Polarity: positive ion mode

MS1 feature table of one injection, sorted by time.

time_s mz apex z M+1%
1096 531.654 2.0e0 - -
1096 125.964 9.1e0 - -
1096 213.897 8.1e0 - -
1096 416.744 3.0e0 - -
1097 143.963 3.5e1 - -
1097 145.929 2.0e1 - -
1097 564.671 2.0e0 - -
1097 156.971 1.3e1 - -
1097 100.511 1.2e1 - -
1097 158.007 6.1e0 - -
1097 109.020 4.1e0 - -
1098 149.955 1.7e1 - -
1098 140.956 1.5e1 - -
1098 185.978 7.1e0 - -
1098 238.365 2.0e0 - -
1099 135.947 1.2e1 - -
1099 471.799 5.1e0 - -
1100 124.959 7.1e0 - -
1100 130.005 5.1e0 - -
1100 185.988 8.1e0 - -
1100 412.771 7.8e0 - -
1100 141.833 4.1e0 - -
1101 145.954 2.1e1 - -
1102 111.972 3.0e1 - -
1102 118.944 2.3e1 - -
1102 137.972 7.1e0 - -
1102 146.981 5.1e0 - -
1102 160.975 5.1e0 - -
1102 126.974 1.2e1 - -
1102 313.914 4.1e0 - -
1103 160.969 9.3e0 - -
1103 101.965 8.1e0 - -
1103 180.995 4.3e0 - -
1104 111.977 2.6e1 - -
1104 140.965 1.2e1 - -
1104 102.088 4.1e0 - -
1104 251.912 2.0e0 - -
1104 130.016 3.0e0 - -
1105 451.757 2.0e0 - -
1105 408.795 2.8e1 - -
